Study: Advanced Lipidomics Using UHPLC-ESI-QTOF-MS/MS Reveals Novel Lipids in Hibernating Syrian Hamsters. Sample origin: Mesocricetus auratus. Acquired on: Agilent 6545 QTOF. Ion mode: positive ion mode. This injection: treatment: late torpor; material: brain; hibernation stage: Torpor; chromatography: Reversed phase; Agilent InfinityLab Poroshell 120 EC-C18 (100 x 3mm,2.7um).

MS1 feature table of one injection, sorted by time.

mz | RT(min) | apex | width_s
760.583 | 0.37 | 5.7e2 | 6
215.176 | 0.39 | 5.7e2 | 27
171.155 | 0.59 | 6.1e2 | 22
443.305 | 0.69 | 1.8e3 | 3
429.290 | 0.69 | 1.7e3 | 4
395.305 | 0.69 | 1.3e3 | 4
409.320 | 0.69 | 1.3e3 | 3
457.321 | 0.69 | 1.2e3 | 4
423.338 | 0.69 | 8.5e2 | 3
241.081 | 0.70 | 5.2e3 | 4
287.087 | 0.70 | 4.3e3 | 4
343.054 | 0.70 | 3.3e3 | 4
263.088 | 0.70 | 3.0e3 | 4
430.389 | 0.70 | 9.4e2 | 12
462.290 | 0.70 | 7.5e2 | 5
101.071 | 0.72 | 5.0e3 | 3
158.045 | 0.72 | 4.9e3 | 3
144.065 | 0.72 | 3.8e3 | 6
248.113 | 0.72 | 3.6e3 | 6
358.207 | 0.72 | 2.8e3 | 6
139.050 | 0.72 | 2.7e3 | 4
253.127 | 0.72 | 2.5e3 | 3
243.027 | 0.72 | 2.2e3 | 3
402.233 | 0.72 | 1.5e3 | 6
298.099 | 0.72 | 1.4e3 | 8
116.107 | 0.72 | 1.1e3 | 7
446.260 | 0.72 | 1.1e3 | 7
128.071 | 0.72 | 9.2e2 | 5
152.071 | 0.72 | 7.8e2 | 6
652.411 | 0.74 | 5.7e3 | 4
283.019 | 0.74 | 3.9e3 | 32
103.039 | 0.74 | 3.5e3 | 4
204.123 | 0.74 | 3.3e3 | 5
696.437 | 0.74 | 3.0e3 | 5
233.149 | 0.74 | 2.7e3 | 5
112.051 | 0.74 | 2.7e3 | 6
241.155 | 0.74 | 2.4e3 | 11
109.029 | 0.74 | 1.5e3 | 20
146.092 | 0.74 | 1.4e3 | 6
673.340 | 0.75 | 4.2e3 | 3
178.009 | 0.75 | 3.7e3 | 3
169.059 | 0.75 | 3.0e3 | 5
140.068 | 0.75 | 2.9e3 | 6
203.053 | 0.75 | 2.4e3 | 3
128.018 | 0.75 | 2.2e3 | 3
108.012 | 0.75 | 2.0e3 | 3
199.990 | 0.75 | 1.9e3 | 4
214.006 | 0.75 | 1.9e3 | 5
415.253 | 0.75 | 1.3e3 | 4
184.095 | 0.75 | 1.2e3 | 3
206.139 | 0.75 | 9.3e2 | 10
191.040 | 0.77 | 5.3e3 | 4
152.022 | 0.77 | 4.2e3 | 4
327.201 | 0.77 | 4.0e3 | 5
300.946 | 0.77 | 3.7e3 | 3
104.993 | 0.77 | 3.7e3 | 4
316.920 | 0.77 | 3.1e3 | 3
215.964 | 0.77 | 2.9e3 | 4
265.212 | 0.77 | 2.7e3 | 4
176.008 | 0.77 | 2.6e3 | 3
371.228 | 0.77 | 2.4e3 | 5
218.943 | 0.77 | 2.4e3 | 3
140.052 | 0.77 | 2.1e3 | 4
172.031 | 0.77 | 2.1e3 | 4
163.152 | 0.77 | 2.1e3 | 4
191.982 | 0.77 | 2.0e3 | 3
244.958 | 0.77 | 1.9e3 | 3
245.954 | 0.77 | 1.9e3 | 4
229.979 | 0.77 | 1.8e3 | 4
282.049 | 0.77 | 1.8e3 | 3
138.938 | 0.77 | 1.6e3 | 4
379.136 | 0.77 | 1.3e3 | 3
459.308 | 0.77 | 1.3e3 | 3
503.334 | 0.77 | 1.3e3 | 4
463.266 | 0.77 | 1.2e3 | 4
489.318 | 0.77 | 9.9e2 | 4
405.225 | 0.77 | 9.3e2 | 8
120.966 | 0.77 | 8.9e2 | 5
547.360 | 0.77 | 8.0e2 | 5
533.345 | 0.77 | 7.0e2 | 5
212.958 | 0.79 | 5.9e3 | 4
222.988 | 0.79 | 5.1e3 | 5
233.079 | 0.79 | 4.6e3 | 3
300.201 | 0.79 | 4.4e3 | 6
231.938 | 0.79 | 3.1e3 | 6
108.946 | 0.79 | 2.9e3 | 6
200.068 | 0.79 | 2.8e3 | 5
232.191 | 0.79 | 2.5e3 | 4
336.949 | 0.79 | 1.8e3 | 7
217.104 | 0.79 | 1.6e3 | 4
247.913 | 0.79 | 1.6e3 | 4
276.904 | 0.79 | 1.5e3 | 4
110.035 | 0.79 | 1.4e3 | 5
260.931 | 0.79 | 1.4e3 | 4
136.075 | 0.79 | 1.3e3 | 6
476.985 | 0.79 | 1.1e3 | 4
119.036 | 0.79 | 1.1e3 | 5
195.978 | 0.79 | 1.0e3 | 3
210.894 | 0.79 | 9.9e2 | 5
223.972 | 0.79 | 8.4e2 | 4
335.147 | 0.79 | 6.9e2 | 4
224.987 | 0.79 | 6.8e2 | 4
591.388 | 0.79 | 6.7e2 | 4
233.938 | 0.79 | 6.1e2 | 4
226.867 | 0.79 | 5.6e2 | 4
195.122 | 0.80 | 4.4e3 | 5
188.069 | 0.80 | 3.8e3 | 5
202.180 | 0.80 | 3.8e3 | 4
125.071 | 0.80 | 1.2e3 | 5
209.957 | 0.80 | 1.0e3 | 6
226.180 | 0.80 | 1.0e3 | 4
378.216 | 0.80 | 9.2e2 | 8
178.874 | 0.80 | 6.2e2 | 6
166.086 | 0.82 | 5.8e3 | 5
298.993 | 0.82 | 2.3e3 | 9
146.060 | 0.82 | 2.2e3 | 3
176.875 | 0.82 | 2.0e3 | 8
320.975 | 0.82 | 1.9e3 | 16
103.055 | 0.82 | 1.7e3 | 4
182.082 | 0.82 | 1.6e3 | 8
262.083 | 0.82 | 1.2e3 | 4
441.191 | 0.82 | 9.4e2 | 9
208.118 | 0.82 | 9.0e2 | 11
107.050 | 0.82 | 6.7e2 | 15
485.288 | 0.82 | 5.9e2 | 10
329.003 | 0.82 | 5.8e2 | 11
178.108 | 0.84 | 2.4e3 | 13
293.161 | 0.84 | 1.8e3 | 4
161.096 | 0.84 | 1.7e3 | 6
260.196 | 0.84 | 9.5e2 | 9
251.185 | 0.85 | 2.5e3 | 4
385.212 | 0.85 | 2.0e3 | 3
351.215 | 0.85 | 1.5e3 | 4
289.142 | 0.85 | 1.4e3 | 4
225.016 | 0.85 | 1.2e3 | 19
109.076 | 0.85 | 1.1e3 | 6
277.177 | 0.85 | 8.7e2 | 6
238.144 | 0.85 | 6.8e2 | 147
415.188 | 0.85 | 6.5e2 | 8
393.205 | 0.85 | 5.9e2 | 11
431.184 | 0.85 | 5.9e2 | 7
219.137 | 0.85 | 5.9e2 | 11
138.092 | 0.85 | 5.6e2 | 6
309.227 | 0.87 | 4.2e3 | 5
144.102 | 0.87 | 2.4e3 | 17
203.149 | 0.87 | 2.3e3 | 11
323.128 | 0.87 | 2.3e3 | 6
160.901 | 0.87 | 1.8e3 | 15
216.160 | 0.87 | 1.7e3 | 5
152.071 | 0.87 | 9.5e2 | 11
127.074 | 0.87 | 6.7e2 | 90
147.045 | 0.87 | 6.6e2 | 5
335.224 | 0.87 | 5.9e2 | 13
399.230 | 0.87 | 5.6e2 | 9
161.129 | 0.89 | 2.2e3 | 17
127.039 | 0.89 | 2.0e3 | 28
222.029 | 0.89 | 1.9e3 | 10
321.149 | 0.89 | 1.5e3 | 9
337.145 | 0.89 | 1.1e3 | 14
439.214 | 0.89 | 9.8e2 | 6
397.213 | 0.89 | 8.6e2 | 5
125.000 | 0.89 | 8.0e2 | 19
359.219 | 0.89 | 6.7e2 | 15
119.049 | 0.89 | 6.6e2 | 12
398.232 | 0.89 | 6.5e2 | 10
301.218 | 0.89 | 5.8e2 | 13
120.091 | 0.90 | 2.8e3 | 172
384.296 | 0.90 | 1.9e3 | 8
318.276 | 0.90 | 1.2e3 | 4
367.269 | 0.90 | 1.2e3 | 9
208.133 | 0.90 | 1.0e3 | 51
425.244 | 0.90 | 9.6e2 | 6
203.107 | 0.90 | 6.3e2 | 19
335.165 | 0.90 | 6.0e2 | 5
238.093 | 0.90 | 5.7e2 | 9
398.312 | 0.92 | 4.3e3 | 516
206.055 | 0.92 | 2.5e3 | 18
307.133 | 0.92 | 2.4e3 | 4
171.150 | 0.92 | 2.1e3 | 6
228.195 | 0.92 | 1.7e3 | 5
383.234 | 0.92 | 1.3e3 | 6
305.153 | 0.92 | 1.1e3 | 5
307.170 | 0.92 | 1.0e3 | 10
381.218 | 0.92 | 8.4e2 | 6
325.222 | 0.92 | 5.6e2 | 12
442.337 | 0.94 | 2.6e3 | 210
135.044 | 0.94 | 1.2e3 | 89
368.265 | 0.94 | 9.7e2 | 7
369.217 | 0.94 | 8.6e2 | 6
273.228 | 0.94 | 6.4e2 | 21
205.124 | 0.94 | 6.1e2 | 11
453.238 | 0.94 | 5.5e2 | 7
485.358 | 0.95 | 2.5e3 | 4
196.878 | 0.95 | 6.5e2 | 19
280.191 | 0.95 | 5.9e2 | 5
144.927 | 0.97 | 1.7e3 | 38
445.234 | 0.97 | 1.4e3 | 4
309.148 | 0.97 | 1.1e3 | 10
113.060 | 0.97 | 9.0e2 | 3
413.244 | 0.97 | 6.7e2 | 11
